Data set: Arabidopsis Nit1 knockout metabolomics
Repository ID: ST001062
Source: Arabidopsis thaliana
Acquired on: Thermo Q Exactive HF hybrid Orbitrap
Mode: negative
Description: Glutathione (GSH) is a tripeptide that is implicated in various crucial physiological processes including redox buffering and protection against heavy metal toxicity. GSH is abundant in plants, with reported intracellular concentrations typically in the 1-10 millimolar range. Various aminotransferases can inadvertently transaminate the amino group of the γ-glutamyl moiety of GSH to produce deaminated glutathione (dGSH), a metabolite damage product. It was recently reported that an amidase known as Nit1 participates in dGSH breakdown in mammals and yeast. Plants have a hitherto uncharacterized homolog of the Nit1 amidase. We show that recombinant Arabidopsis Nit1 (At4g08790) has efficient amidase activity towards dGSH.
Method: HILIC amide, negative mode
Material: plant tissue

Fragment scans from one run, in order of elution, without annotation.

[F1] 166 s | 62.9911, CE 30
{"mz": [62.9842,62.9909],
 "ab": [9999,2973]}

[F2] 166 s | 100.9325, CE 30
{"mz": [96.1058,100.9324],
 "ab": [301,9999]}

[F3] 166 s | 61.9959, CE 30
{"mz": [61.9870],
 "ab": [9999]}

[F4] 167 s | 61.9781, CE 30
{"mz": [61.9870],
 "ab": [9999]}

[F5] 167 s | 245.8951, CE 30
{"mz": [61.9871,199.9014,245.8950],
 "ab": [9999,3798,3972]}

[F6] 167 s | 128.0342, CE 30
{"mz": [57.1014,66.4366,67.4356,82.0288,104.1735,113.6417,128.0343],
 "ab": [158,146,147,166,181,158,9999]}

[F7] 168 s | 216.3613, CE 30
{"mz": [70.0930,111.0073,124.8904,188.8935],
 "ab": [5610,7236,9999,9462]}

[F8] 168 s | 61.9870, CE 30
{"mz": [61.9870],
 "ab": [9999]}

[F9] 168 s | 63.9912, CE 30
{"mz": [63.9913],
 "ab": [9999]}

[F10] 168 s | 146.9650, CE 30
{"mz": [61.9871],
 "ab": [9999]}

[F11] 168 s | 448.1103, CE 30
{"mz": [61.9871],
 "ab": [9999]}

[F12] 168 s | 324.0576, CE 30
{"mz": [61.9871,175.0241],
 "ab": [9999,548]}

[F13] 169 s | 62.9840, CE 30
{"mz": [62.9841,62.9910],
 "ab": [9999,3056]}

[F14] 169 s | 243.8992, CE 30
{"mz": [61.9871,197.9061,243.8995],
 "ab": [9999,4357,4375]}

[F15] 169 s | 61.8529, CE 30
{"mz": [61.9870],
 "ab": [9999]}

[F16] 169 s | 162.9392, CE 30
{"mz": [61.9871,116.9198],
 "ab": [9999,6118]}

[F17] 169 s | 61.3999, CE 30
{"mz": [61.3998,61.7247,61.8546],
 "ab": [9999,4902,6865]}

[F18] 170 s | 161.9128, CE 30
{"mz": [61.9871,115.9196,161.9129],
 "ab": [405,9999,2741]}

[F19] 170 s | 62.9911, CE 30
{"mz": [62.9842,62.9909],
 "ab": [9999,2893]}

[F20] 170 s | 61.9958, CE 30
{"mz": [61.9870],
 "ab": [9999]}

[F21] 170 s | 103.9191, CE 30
{"mz": [81.9976,87.9239,103.9191],
 "ab": [50,55,9999]}

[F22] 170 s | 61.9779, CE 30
{"mz": [61.9870],
 "ab": [9999]}

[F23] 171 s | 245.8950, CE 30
{"mz": [61.9871,199.9014,245.8950],
 "ab": [9999,3747,3620]}

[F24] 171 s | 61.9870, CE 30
{"mz": [61.9870],
 "ab": [9999]}

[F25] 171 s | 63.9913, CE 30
{"mz": [63.9913],
 "ab": [9999]}

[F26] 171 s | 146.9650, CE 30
{"mz": [61.9871],
 "ab": [9999]}

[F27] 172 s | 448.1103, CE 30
{"mz": [61.9871],
 "ab": [9999]}

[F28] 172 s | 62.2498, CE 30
{"mz": [61.9871],
 "ab": [9999]}

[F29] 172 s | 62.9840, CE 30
{"mz": [62.9842,62.9909],
 "ab": [9999,2932]}

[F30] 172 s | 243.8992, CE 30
{"mz": [61.9871,197.9062,243.8996],
 "ab": [9999,4126,4047]}

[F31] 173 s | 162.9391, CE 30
{"mz": [61.9871,116.9198],
 "ab": [9999,4965]}

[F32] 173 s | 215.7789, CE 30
{"mz": [52.5006,56.5159,69.7304,76.5784,82.3293,96.1845,156.0745,159.6041],
 "ab": [4492,4289,4892,5102,4348,3994,9999,5224]}

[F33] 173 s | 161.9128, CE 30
{"mz": [61.9871,115.9196,161.9129],
 "ab": [481,9999,2873]}

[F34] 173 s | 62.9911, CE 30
{"mz": [62.9842,62.9907],
 "ab": [9999,2885]}

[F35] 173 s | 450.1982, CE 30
{"mz": [61.9871,63.9913],
 "ab": [9999,1224]}

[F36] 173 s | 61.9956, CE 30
{"mz": [61.9871],
 "ab": [9999]}

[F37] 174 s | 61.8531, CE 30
{"mz": [61.9871],
 "ab": [9999]}

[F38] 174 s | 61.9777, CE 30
{"mz": [61.9870],
 "ab": [9999]}

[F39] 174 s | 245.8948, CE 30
{"mz": [61.9871,199.9014,245.8949],
 "ab": [9999,3816,3847]}

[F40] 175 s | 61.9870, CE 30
{"mz": [61.9871],
 "ab": [9999]}

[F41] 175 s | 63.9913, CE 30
{"mz": [63.9913],
 "ab": [9999]}

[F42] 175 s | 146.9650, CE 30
{"mz": [61.9871],
 "ab": [9999]}

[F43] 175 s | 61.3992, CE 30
{"mz": [60.8804,61.3964,61.4003,61.5834,61.7259,61.8528],
 "ab": [1797,2023,6352,1705,4843,9999]}

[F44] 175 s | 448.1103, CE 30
{"mz": [61.9871],
 "ab": [9999]}

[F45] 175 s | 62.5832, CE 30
{"mz": [61.9870,62.9839,62.9910],
 "ab": [9999,246,74]}

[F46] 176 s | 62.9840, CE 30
{"mz": [62.9842,62.9910],
 "ab": [9999,2990]}

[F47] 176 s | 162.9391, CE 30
{"mz": [61.9871,116.9198],
 "ab": [9999,4953]}

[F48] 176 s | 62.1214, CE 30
{"mz": [61.9870],
 "ab": [9999]}

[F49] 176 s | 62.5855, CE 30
{"mz": [61.9870,62.9840,62.9911],
 "ab": [9999,221,66]}

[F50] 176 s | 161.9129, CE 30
{"mz": [61.9871,115.9196,161.9129],
 "ab": [406,9999,2986]}

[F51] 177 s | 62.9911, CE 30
{"mz": [62.9842,62.9909],
 "ab": [9999,2937]}

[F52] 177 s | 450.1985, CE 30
{"mz": [61.9871,63.9913],
 "ab": [9999,1011]}

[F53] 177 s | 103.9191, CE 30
{"mz": [103.8978,103.9191],
 "ab": [59,9999]}

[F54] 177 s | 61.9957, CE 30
{"mz": [61.9871],
 "ab": [9999]}

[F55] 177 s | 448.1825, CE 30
{"mz": [61.9871],
 "ab": [9999]}

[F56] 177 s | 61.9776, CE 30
{"mz": [61.9871],
 "ab": [9999]}

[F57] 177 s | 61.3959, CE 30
{"mz": [61.3940,61.3978,61.5780,61.7236,61.8529],
 "ab": [5844,1220,1633,928,9999]}

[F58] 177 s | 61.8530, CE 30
{"mz": [61.9871],
 "ab": [9999]}

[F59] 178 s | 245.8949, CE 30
{"mz": [61.9871,199.9015,245.8951],
 "ab": [9999,3635,3567]}

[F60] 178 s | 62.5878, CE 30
{"mz": [61.9870,62.9840,62.9911],
 "ab": [9999,282,84]}
